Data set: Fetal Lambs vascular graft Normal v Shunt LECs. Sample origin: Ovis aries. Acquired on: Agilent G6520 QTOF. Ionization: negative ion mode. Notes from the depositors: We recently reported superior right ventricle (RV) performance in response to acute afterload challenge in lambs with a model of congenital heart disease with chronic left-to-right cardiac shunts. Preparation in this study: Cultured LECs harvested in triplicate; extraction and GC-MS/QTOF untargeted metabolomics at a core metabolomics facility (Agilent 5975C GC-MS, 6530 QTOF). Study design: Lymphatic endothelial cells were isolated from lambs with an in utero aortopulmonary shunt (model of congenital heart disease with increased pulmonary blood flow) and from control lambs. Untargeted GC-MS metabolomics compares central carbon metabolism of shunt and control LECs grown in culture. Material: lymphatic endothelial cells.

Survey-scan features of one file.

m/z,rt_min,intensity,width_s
480.002,10.42,2.1e3,9
829.988,10.42,1.7e3,9
145.061,10.42,1.6e3,17
857.966,10.42,1.6e3,9
691.976,10.42,1.6e3,41
608.989,10.44,3.7e3,27
770.033,10.44,2.8e3,5
562.005,10.44,2.5e3,9
1040.016,10.44,2.3e3,59
793.990,10.44,2.1e3,14
772.977,10.44,1.7e3,6
528.984,10.44,1.7e3,22
703.016,10.44,1.7e3,10
1028.953,10.44,1.7e3,6
610.981,10.44,1.6e3,19
388.948,10.44,1.5e3,10
690.985,10.45,3.1e3,33
758.967,10.45,2.3e3,26
678.966,10.45,1.8e3,17
914.945,10.45,1.5e3,32
913.961,10.45,1.4e3,9
946.964,10.47,2.3e3,7
754.962,10.47,1.8e3,9
852.944,10.47,1.6e3,36
948.943,10.47,1.5e3,18
747.985,10.47,1.4e3,4
1042.965,10.47,1.4e3,23
553.012,10.49,2.0e3,8
854.971,10.49,1.6e3,9
692.975,10.49,1.5e3,9
1090.959,10.49,1.4e3,46
314.972,10.50,4.2e3,4
171.138,10.50,1.7e3,160
1110.953,10.50,1.6e3,11
304.939,10.50,1.6e3,24
774.956,10.50,1.5e3,13
828.949,10.50,1.4e3,9
676.972,10.52,2.8e3,40
389.027,10.52,2.4e3,12
946.981,10.52,2.2e3,33
960.986,10.52,1.9e3,10
658.974,10.52,1.8e3,8
760.959,10.52,1.7e3,16
784.951,10.52,1.5e3,13
306.026,10.54,5.3e3,60
471.019,10.54,2.1e3,9
842.957,10.54,1.7e3,7
740.965,10.54,1.6e3,31
580.956,10.54,1.5e3,6
1014.953,10.55,1.7e3,19
854.957,10.55,1.7e3,19
793.976,10.55,1.6e3,12
962.928,10.55,1.4e3,27
1053.978,10.55,1.4e3,16
900.936,10.55,1.4e3,11
672.986,10.57,3.1e3,52
879.017,10.57,2.9e3,27
754.975,10.57,2.1e3,38
772.971,10.57,2.1e3,14
1010.995,10.57,1.8e3,7
932.969,10.57,1.7e3,21
866.968,10.57,1.5e3,17
1086.943,10.57,1.4e3,14
904.942,10.57,1.4e3,15
1148.986,10.57,1.4e3,20
553.019,10.59,1.9e3,8
836.967,10.59,1.7e3,40
1006.945,10.59,1.6e3,39
866.974,10.59,1.5e3,17
822.961,10.59,1.5e3,24
1072.928,10.59,1.4e3,17
712.955,10.59,1.4e3,18
797.032,10.60,5.6e3,38
903.003,10.60,5.3e3,44
865.003,10.60,3.5e3,31
784.013,10.60,1.9e3,16
1010.980,10.60,1.8e3,33
1048.937,10.60,1.6e3,27
763.950,10.60,1.6e3,9
1168.927,10.60,1.4e3,23
1012.923,10.60,1.4e3,21
970.988,10.62,5.0e3,50
283.264,10.62,3.7e3,531
620.022,10.62,3.5e3,39
716.035,10.62,3.1e3,20
850.986,10.62,2.3e3,31
1024.952,10.62,2.0e3,40
978.952,10.62,1.7e3,44
927.951,10.62,1.5e3,15
990.934,10.62,1.5e3,12
926.964,10.64,3.2e3,62
683.971,10.64,2.2e3,51
1034.969,10.64,2.0e3,24
176.046,10.64,1.5e3,60
992.937,10.64,1.4e3,37
1096.941,10.64,1.4e3,29
710.969,10.65,5.7e3,69
985.003,10.65,4.3e3,39
1067.002,10.65,2.8e3,31
856.950,10.65,2.2e3,20
658.982,10.65,2.1e3,5
922.953,10.65,1.7e3,18
913.949,10.65,1.4e3,31
942.957,10.67,2.8e3,59
889.977,10.67,2.4e3,41
1134.983,10.67,2.2e3,37
1004.933,10.67,1.9e3,37
871.949,10.67,1.4e3,16
874.970,10.69,4.7e3,66
591.008,10.69,4.6e3,67
860.973,10.69,3.4e3,53
1120.960,10.69,2.1e3,48
821.994,10.69,2.1e3,35
755.980,10.69,1.5e3,12
768.997,10.70,3.8e3,49
1052.987,10.70,3.4e3,45
1038.969,10.70,2.8e3,53
575.997,10.70,2.4e3,69
1062.936,10.70,2.2e3,55
828.941,10.70,1.6e3,18
681.956,10.70,1.6e3,21
442.013,10.70,1.5e3,10
662.956,10.70,1.4e3,17
1130.921,10.70,1.4e3,38
456.018,10.72,4.0e3,44
207.068,10.72,3.4e3,68
739.994,10.72,2.3e3,48
903.990,10.72,1.9e3,26
831.958,10.72,1.6e3,27
789.950,10.72,1.6e3,28
794.954,10.72,1.5e3,31
847.963,10.72,1.4e3,42
1000.933,10.72,1.4e3,15
994.951,10.74,3.4e3,62
736.951,10.74,2.3e3,51
818.946,10.74,1.8e3,62
1048.928,10.74,1.8e3,40
845.959,10.74,1.7e3,44
702.985,10.74,1.5e3,15
886.945,10.74,1.4e3,21
242.967,10.75,1.9e3,38
1144.932,10.75,1.9e3,39
1020.935,10.75,1.6e3,61
386.941,10.75,1.4e3,11
628.966,10.77,5.3e3,68
846.969,10.77,3.1e3,61
928.952,10.77,1.7e3,57
688.962,10.77,1.5e3,29
1106.943,10.77,1.5e3,8
1086.934,10.77,1.5e3,9
804.951,10.77,1.4e3,10
985.975,10.77,1.4e3,10
792.969,10.79,5.3e3,64
832.955,10.79,2.4e3,67
1158.947,10.79,1.6e3,34
826.936,10.79,1.5e3,8
778.980,10.80,5.1e3,69
764.972,10.80,4.8e3,65
224.023,10.80,3.0e3,65
1076.950,10.80,2.3e3,47
932.956,10.80,1.9e3,21
910.939,10.80,1.7e3,48
875.967,10.80,1.6e3,28
1058.915,10.80,1.5e3,21
784.963,10.80,1.5e3,24
1053.976,10.80,1.4e3,6
900.945,10.80,1.4e3,37
830.949,10.82,5.3e3,66
1008.963,10.82,2.2e3,54
880.982,10.82,1.4e3,8
248.995,10.84,2.8e3,39
952.940,10.84,2.5e3,51
1018.918,10.84,1.8e3,60
749.947,10.84,1.7e3,58
758.950,10.84,1.6e3,14
770.948,10.84,1.4e3,9
756.943,10.84,1.4e3,24
816.936,10.85,3.8e3,63
128.004,10.85,3.6e3,58
60.017,10.85,2.4e3,59
1086.914,10.85,1.8e3,26
990.923,10.85,1.6e3,24
716.026,10.87,2.2e3,12
643.981,10.87,1.9e3,42
780.953,10.87,1.4e3,25
620.988,10.87,1.4e3,7
1100.933,10.87,1.4e3,10
217.004,10.89,2.3e3,33
763.957,10.89,1.8e3,47
658.984,10.89,1.6e3,10
876.948,10.89,1.4e3,28
561.982,10.90,2.3e3,61
1066.989,10.90,1.6e3,12
976.915,10.90,1.4e3,26
695.958,10.90,1.4e3,45
143.021,10.92,3.4e3,76
702.969,10.92,1.6e3,21
912.950,10.94,4.5e3,63
762.960,10.94,4.4e3,68
221.022,10.94,4.3e3,69
577.001,10.94,3.3e3,69
389.026,10.94,2.2e3,31
780.003,10.94,1.9e3,19
772.936,10.94,1.7e3,8
504.970,10.94,1.6e3,23
280.977,10.94,1.6e3,31
950.930,10.94,1.6e3,38
884.943,10.95,3.4e3,69
774.941,10.95,2.3e3,25
842.943,10.95,2.1e3,40
804.940,10.95,1.7e3,34
826.924,10.95,1.5e3,14
235.001,10.95,1.5e3,11
844.963,10.97,4.0e3,64
802.942,10.97,4.0e3,62
135.030,10.97,3.3e3,31
856.937,10.97,2.9e3,50
217.008,10.97,2.2e3,10
831.946,10.97,1.7e3,53
1032.930,10.97,1.7e3,50
948.923,10.97,1.5e3,9
896.918,10.97,1.5e3,16
869.933,10.97,1.4e3,26
870.937,10.99,3.3e3,61
1004.912,10.99,1.9e3,32
316.987,10.99,1.5e3,10
777.957,10.99,1.4e3,38
1164.893,10.99,1.4e3,10
750.960,11.00,3.1e3,68
681.958,11.00,1.8e3,46
845.944,11.00,1.5e3,32
658.974,11.00,1.5e3,6
1006.929,11.00,1.4e3,31
1072.917,11.00,1.4e3,27
1100.910,11.00,1.4e3,31
992.920,11.00,1.4e3,9
898.937,11.02,3.8e3,66
990.911,11.02,2.0e3,24
784.939,11.02,1.4e3,14
938.938,11.05,2.3e3,64
924.930,11.05,1.9e3,44
789.940,11.05,1.9e3,37
722.947,11.05,1.8e3,40
976.901,11.05,1.7e3,5
946.957,11.05,1.4e3,12
658.985,11.07,1.7e3,5
667.951,11.07,1.6e3,17
244.966,11.07,1.5e3,41
878.991,11.07,1.4e3,8
936.921,11.09,2.3e3,47
821.978,11.09,1.7e3,16
908.913,11.10,2.0e3,17
914.943,11.10,1.5e3,21
1072.903,11.10,1.4e3,9
493.994,11.12,2.0e3,76
725.980,11.12,2.0e3,9
716.015,11.12,1.8e3,7
765.981,11.12,1.7e3,20
814.927,11.12,1.7e3,32
826.916,11.12,1.7e3,16
962.903,11.12,1.6e3,15
857.950,11.12,1.4e3,10
668.962,11.14,3.7e3,59
772.920,11.14,1.9e3,11
768.979,11.15,2.5e3,13
952.931,11.15,2.4e3,26
397.975,11.15,2.0e3,85
894.916,11.15,1.7e3,32
1034.939,11.15,1.6e3,24
1024.941,11.15,1.5e3,15
817.936,11.15,1.5e3,33
741.948,11.15,1.4e3,39
881.018,11.17,1.6e3,36
707.949,11.17,1.4e3,44
610.926,11.17,1.4e3,5
682.971,11.19,5.6e3,69
842.927,11.19,2.1e3,30
692.929,11.19,1.7e3,6
855.948,11.19,1.6e3,25
1058.902,11.19,1.6e3,27
850.951,11.19,1.5e3,12
950.921,11.19,1.4e3,11
680.957,11.20,4.8e3,72
292.009,11.20,2.1e3,27
922.916,11.20,2.0e3,20
398.985,11.22,2.6e3,59
868.925,11.22,1.6e3,59
207.007,11.24,2.0e3,77
428.020,11.24,1.8e3,20
910.914,11.24,1.5e3,14
928.935,11.24,1.4e3,18
693.937,11.24,1.4e3,22
1038.945,11.25,1.7e3,17
814.914,11.25,1.4e3,12
678.927,11.25,1.4e3,6
970.975,11.29,2.3e3,15
828.922,11.29,1.8e3,41
758.916,11.30,1.7e3,17
640.949,11.30,1.7e3,27
697.976,11.30,1.5e3,12
1058.887,11.30,1.4e3,10
546.963,11.32,5.1e3,70
768.955,11.32,1.8e3,7
556.941,11.32,1.6e3,35
749.937,11.32,1.5e3,20
248.992,11.34,3.5e3,25
667.944,11.34,2.1e3,33
746.925,11.34,1.8e3,61
760.933,11.35,2.1e3,38
730.905,11.35,1.7e3,14
734.932,11.37,4.3e3,60
652.929,11.37,3.8e3,55
860.963,11.37,2.4e3,14
736.944,11.37,2.1e3,14
562.986,11.37,1.8e3,68
942.933,11.37,1.7e3,6
725.974,11.37,1.6e3,12
479.978,11.37,1.5e3,80
788.935,11.39,3.9e3,61
720.940,11.39,3.7e3,60
194.989,11.39,2.6e3,76
820.990,11.39,2.6e3,7
654.953,11.39,2.4e3,63
807.971,11.39,2.2e3,28
690.918,11.39,1.9e3,11
608.903,11.39,1.7e3,13
1004.894,11.39,1.5e3,8
601.970,11.39,1.5e3,51
683.973,11.39,1.4e3,7
218.947,11.39,1.4e3,13
686.989,11.40,2.7e3,4
464.961,11.42,4.2e3,69
480.988,11.42,2.8e3,76
654.946,11.42,2.4e3,6
908.902,11.42,2.1e3,19
976.896,11.42,1.8e3,22
722.935,11.42,1.6e3,19
599.953,11.42,1.4e3,58
732.909,11.42,1.4e3,17
666.943,11.44,5.5e3,67
586.958,11.44,3.8e3,61
242.967,11.44,2.2e3,39
428.022,11.44,1.8e3,17
880.894,11.44,1.8e3,15
143.107,11.44,1.6e3,115
712.926,11.44,1.4e3,8
668.955,11.45,3.4e3,23
774.930,11.45,3.0e3,35
840.911,11.45,2.1e3,41
962.890,11.45,1.5e3,20
640.937,11.45,1.4e3,9
316.983,11.47,2.4e3,79
758.895,11.47,2.2e3,7
255.107,11.47,2.0e3,29
760.913,11.47,1.9e3,8
659.936,11.47,1.4e3,8
382.958,11.49,4.8e3,46
225.099,11.49,3.4e3,16
854.915,11.49,2.2e3,44
706.946,11.50,3.4e3,58
692.923,11.50,2.5e3,24
894.897,11.50,2.0e3,22
176.047,11.50,1.5e3,8
598.952,11.52,4.7e3,100
704.913,11.52,2.7e3,56
772.904,11.52,2.6e3,28
812.896,11.52,2.5e3,30
826.905,11.52,2.4e3,22
676.895,11.52,2.3e3,17
786.923,11.52,1.9e3,57
664.893,11.52,1.8e3,18
932.864,11.52,1.4e3,5
584.938,11.54,5.7e3,79
638.940,11.54,3.7e3,85
300.957,11.54,3.6e3,13
504.957,11.54,3.2e3,42
570.926,11.54,3.1e3,35
411.990,11.54,2.5e3,132
810.879,11.54,1.4e3,9
690.902,11.55,3.1e3,50
610.920,11.55,2.3e3,51
768.872,11.55,1.8e3,4
782.866,11.55,1.7e3,15
596.897,11.55,1.7e3,49
864.849,11.55,1.5e3,6
608.899,11.57,4.4e3,50
624.929,11.57,3.9e3,69
622.911,11.57,3.6e3,55
662.901,11.57,3.0e3,52
730.891,11.57,2.3e3,43
241.093,11.57,1.6e3,28
754.855,11.57,1.6e3,25
744.901,11.59,2.5e3,25
826.880,11.59,1.9e3,7
702.878,11.59,1.6e3,10
728.867,11.59,1.6e3,21
792.842,11.59,1.4e3,25
248.982,11.60,4.0e3,21
648.889,11.60,3.0e3,44
580.901,11.60,2.6e3,62
